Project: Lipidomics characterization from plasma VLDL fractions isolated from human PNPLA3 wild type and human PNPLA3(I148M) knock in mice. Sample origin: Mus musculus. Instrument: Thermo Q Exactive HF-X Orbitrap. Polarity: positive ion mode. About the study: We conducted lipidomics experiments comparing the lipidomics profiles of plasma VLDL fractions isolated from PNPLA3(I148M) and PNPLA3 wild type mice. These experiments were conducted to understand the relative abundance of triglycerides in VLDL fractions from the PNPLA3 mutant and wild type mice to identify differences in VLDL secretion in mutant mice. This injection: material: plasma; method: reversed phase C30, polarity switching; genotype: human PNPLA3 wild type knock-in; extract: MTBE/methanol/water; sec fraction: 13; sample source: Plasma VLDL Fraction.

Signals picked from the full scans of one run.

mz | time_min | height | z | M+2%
829.7990 | 21.18 | 3.2e8 | 1 | 16
828.7930 | 21.18 | 2.1e7 | - | -
366.3213 | 21.18 | 3.2e6 | 1 | -
207.4512 | 21.18 | 2.6e6 | 2 | -
851.7801 | 21.18 | 1.7e6 | - | -
207.7020 | 21.18 | 1.5e6 | - | -
899.8318 | 21.18 | 1.3e6 | - | -
250.9878 | 21.18 | 1.3e6 | - | -
833.7468 | 21.18 | 9.8e5 | - | -
323.2983 | 21.18 | 8.2e5 | - | -
452.3947 | 21.18 | 7.7e5 | - | -
569.5413 | 21.18 | 5.3e5 | - | -
245.1244 | 21.19 | 4.3e6 | - | -
410.3477 | 21.19 | 2.0e6 | - | -
349.2947 | 21.19 | 1.8e6 | - | -
666.6589 | 21.19 | 7.6e5 | - | -
827.7863 | 21.19 | 7.5e5 | - | -
718.6460 | 21.19 | 6.8e5 | - | -
224.9426 | 21.19 | 6.7e5 | - | -
936.8018 | 21.19 | 6.3e5 | - | -
747.5227 | 21.19 | 6.2e5 | - | -
822.7551 | 21.21 | 6.0e6 | 1 | 18
438.3790 | 21.21 | 2.1e6 | 1 | -
225.1952 | 21.21 | 1.2e6 | - | -
268.0143 | 21.21 | 7.8e5 | - | -
921.7307 | 21.21 | 7.5e5 | - | -
225.4461 | 21.21 | 7.0e5 | - | -
900.8011 | 21.22 | 1.2e8 | 1 | 21
971.8390 | 21.22 | 7.7e6 | 1 | 26
905.7571 | 21.22 | 5.3e6 | 1 | 21
225.2021 | 21.22 | 8.9e5 | - | -
225.4526 | 21.22 | 7.0e5 | - | -
377.3260 | 21.22 | 6.9e5 | - | -
967.8416 | 21.22 | 6.0e5 | 1 | -
953.8284 | 21.23 | 8.4e5 | 1 | -
293.2333 | 21.23 | 7.4e5 | - | -
232.1121 | 21.23 | 5.7e5 | - | -
601.5184 | 21.25 | 2.3e6 | 1 | -
941.8305 | 21.25 | 1.9e6 | 1 | -
224.9468 | 21.25 | 7.2e5 | - | -
281.1355 | 21.25 | 6.5e5 | - | -
796.7405 | 21.25 | 5.9e5 | - | -
498.4003 | 21.25 | 4.9e5 | - | -
874.7865 | 21.26 | 3.5e8 | 1 | 20
945.8233 | 21.26 | 2.5e7 | 1 | 22
218.6914 | 21.26 | 3.2e6 | 2 | -
218.6982 | 21.26 | 2.5e6 | 2 | -
218.9421 | 21.26 | 2.1e6 | - | -
682.6543 | 21.26 | 2.1e6 | 1 | -
917.8284 | 21.26 | 2.0e6 | 1 | -
895.7151 | 21.26 | 1.7e6 | 1 | -
575.5035 | 21.26 | 1.6e6 | 1 | -
218.9490 | 21.26 | 1.6e6 | - | -
930.8116 | 21.26 | 1.5e6 | 1 | -
875.6889 | 21.26 | 1.2e6 | - | -
916.8341 | 21.26 | 1.0e6 | - | -
380.3371 | 21.26 | 9.5e5 | - | -
995.7959 | 21.26 | 6.1e5 | - | -
213.1961 | 21.26 | 6.0e5 | - | -
213.1596 | 21.26 | 5.9e5 | - | -
879.7413 | 21.28 | 1.5e7 | 1 | 20
1031.8985 | 21.28 | 9.6e5 | 1 | -
577.5181 | 21.28 | 8.9e5 | 1 | -
848.7707 | 21.29 | 5.7e7 | 1 | 18
926.8169 | 21.29 | 1.2e7 | 1 | 29
919.8065 | 21.29 | 3.8e6 | 1 | 26
773.6885 | 21.29 | 9.7e5 | - | -
234.0972 | 21.29 | 9.1e5 | - | -
212.1881 | 21.29 | 5.9e5 | - | -
993.7820 | 21.29 | 5.6e5 | - | -
915.8162 | 21.29 | 5.3e5 | - | -
869.7001 | 21.29 | 5.3e5 | - | -
304.2493 | 21.29 | 5.1e5 | - | -
212.1941 | 21.29 | 4.9e5 | - | -
853.7262 | 21.31 | 3.7e6 | 1 | 18
997.8549 | 21.31 | 7.5e5 | - | -
785.6698 | 21.31 | 6.1e5 | - | -
786.6810 | 21.31 | 5.8e5 | - | -
424.3632 | 21.34 | 8.4e5 | - | -
976.8338 | 21.37 | 7.5e5 | 1 | -
723.6612 | 21.37 | 7.5e5 | 1 | -
867.7422 | 21.40 | 5.1e5 | 1 | -
862.7867 | 21.41 | 4.3e6 | 1 | 20
950.8180 | 21.44 | 2.8e6 | 1 | -
271.1515 | 21.44 | 2.4e6 | - | -
836.7708 | 21.44 | 1.4e6 | 1 | 16
931.7730 | 21.44 | 6.7e5 | - | -
914.8180 | 21.45 | 1.4e6 | 1 | 28
327.2504 | 21.48 | 2.4e6 | - | -
924.8022 | 21.48 | 2.0e6 | 1 | -
215.1254 | 21.48 | 8.3e5 | - | -
810.7552 | 21.48 | 6.4e5 | 1 | -
679.5754 | 21.48 | 6.3e5 | 1 | -
888.8024 | 21.50 | 4.7e6 | 1 | 21
893.7575 | 21.50 | 5.9e5 | 1 | -
942.8489 | 21.56 | 5.5e5 | - | -
907.7729 | 21.59 | 4.3e6 | 1 | 21
723.6619 | 21.59 | 7.3e5 | 1 | -
369.3515 | 21.59 | 6.9e5 | - | -
902.8179 | 21.60 | 6.6e7 | 1 | 22
926.8180 | 21.60 | 8.2e6 | 1 | -
225.6993 | 21.60 | 5.7e5 | - | -
408.3683 | 21.60 | 5.6e5 | - | -
225.7062 | 21.60 | 4.9e5 | - | -
973.8548 | 21.62 | 4.0e6 | 1 | 27
603.5347 | 21.62 | 1.4e6 | 1 | -
943.8448 | 21.62 | 9.4e5 | 1 | 68
918.8451 | 21.62 | 8.2e5 | - | -
1033.9133 | 21.62 | 6.8e5 | 1 | -
876.8024 | 21.63 | 2.1e8 | 1 | 20
947.8393 | 21.63 | 1.3e7 | 1 | 22
881.7572 | 21.63 | 1.1e7 | 1 | 22
900.8023 | 21.63 | 3.6e6 | 1 | -
219.1954 | 21.63 | 2.0e6 | 2 | -
219.2024 | 21.63 | 1.4e6 | - | -
897.7330 | 21.63 | 1.3e6 | 1 | 26
219.4463 | 21.63 | 1.2e6 | - | -
932.8264 | 21.63 | 1.1e6 | 1 | -
919.8453 | 21.63 | 9.9e5 | 1 | -
219.4531 | 21.63 | 9.1e5 | - | -
751.5179 | 21.63 | 6.5e5 | - | -
997.8137 | 21.63 | 5.2e5 | 1 | -
231.1088 | 21.65 | 4.0e6 | - | -
577.5186 | 21.65 | 2.1e6 | 1 | -
774.6921 | 21.65 | 6.4e5 | - | -
995.8013 | 21.65 | 4.8e5 | 1 | -
999.8702 | 21.66 | 8.1e5 | - | -
850.7866 | 21.67 | 4.0e7 | 1 | 18
928.8328 | 21.67 | 1.1e7 | 1 | 25
921.8229 | 21.67 | 2.5e6 | 1 | 22
227.1138 | 21.67 | 8.3e5 | - | -
855.7426 | 21.69 | 3.1e6 | 1 | 21
933.7871 | 21.69 | 5.0e5 | 1 | -
824.7708 | 21.72 | 6.1e6 | 1 | 20
714.6190 | 21.72 | 5.4e5 | 1 | -
829.7261 | 21.73 | 7.3e5 | 1 | -
954.8484 | 21.75 | 7.1e5 | 1 | 35
916.8338 | 21.82 | 9.0e5 | 1 | -
679.5755 | 21.84 | 6.7e5 | - | -
890.8181 | 21.85 | 3.1e6 | 1 | 23
708.6099 | 21.85 | 1.7e6 | - | -
707.6067 | 21.89 | 3.3e6 | - | -
864.8024 | 21.89 | 1.4e6 | 1 | 16
944.8648 | 21.89 | 9.6e5 | 1 | 24
721.5859 | 21.89 | 9.1e5 | - | -
369.3515 | 21.95 | 1.2e6 | 1 | -
690.6189 | 21.95 | 7.4e5 | 1 | -
838.7866 | 21.95 | 6.3e5 | 1 | -
374.3028 | 21.95 | 4.9e5 | - | -
834.7917 | 22.00 | 5.2e5 | 1 | -
930.8491 | 22.01 | 3.7e6 | 1 | 22
904.8337 | 22.06 | 1.2e7 | 1 | 20
909.7887 | 22.06 | 9.8e5 | 1 | 20
956.8648 | 22.07 | 1.5e6 | 1 | 26
975.8708 | 22.07 | 7.4e5 | 1 | 30
928.8335 | 22.07 | 6.1e5 | 1 | -
949.8552 | 22.10 | 5.8e5 | 1 | -
878.8181 | 22.11 | 9.2e6 | 1 | 20
883.7734 | 22.11 | 9.0e5 | 1 | 21
852.8024 | 22.17 | 3.1e6 | 1 | 18
705.6389 | 22.23 | 5.9e5 | - | -
254.0941 | 22.29 | 5.9e5 | - | -
376.3186 | 22.29 | 4.9e5 | - | -
918.8490 | 22.29 | 4.9e5 | 1 | -
369.3515 | 22.32 | 1.9e6 | 1 | -
666.6190 | 22.32 | 6.7e5 | - | -
892.8333 | 22.32 | 6.5e5 | 1 | -
667.6169 | 22.32 | 6.2e5 | - | -
958.8807 | 22.38 | 6.2e5 | 1 | 31
723.6018 | 22.40 | 9.9e6 | 1 | -
343.1726 | 22.40 | 1.9e6 | - | -
285.1308 | 22.40 | 9.3e5 | - | -
267.1063 | 22.41 | 5.7e6 | - | -
745.6558 | 22.41 | 6.6e5 | - | -
253.0907 | 22.43 | 6.0e6 | - | -
932.8650 | 22.43 | 1.6e6 | 1 | 30
862.8234 | 22.43 | 8.4e5 | 1 | -
704.6355 | 22.46 | 2.3e6 | - | -
725.6084 | 22.47 | 1.2e6 | - | -
250.1777 | 22.49 | 9.6e5 | - | -
906.8491 | 22.52 | 2.3e6 | 1 | 18
310.2351 | 22.53 | 6.0e5 | - | -
760.6667 | 22.59 | 6.0e5 | - | -
880.8338 | 22.61 | 1.3e6 | 1 | 20
408.3085 | 22.66 | 1.4e6 | - | -
255.1062 | 22.66 | 9.0e5 | - | -
246.1278 | 22.69 | 4.9e5 | - | -
303.1799 | 22.72 | 9.5e5 | - | -
228.1959 | 22.74 | 3.1e6 | - | -
436.3572 | 22.74 | 1.4e6 | 1 | -
350.3263 | 22.74 | 1.3e6 | - | -
680.6339 | 22.74 | 8.2e5 | - | -
226.1801 | 22.74 | 7.3e5 | - | -
336.3107 | 22.74 | 5.8e5 | - | -
967.8808 | 22.74 | 5.8e5 | - | -
369.3514 | 22.75 | 1.6e8 | 1 | 4
675.6782 | 22.75 | 3.3e7 | 1 | 13
701.6195 | 22.75 | 1.4e7 | 1 | -
681.6509 | 22.75 | 4.8e6 | - | -
422.3415 | 22.75 | 3.9e6 | 1 | 5
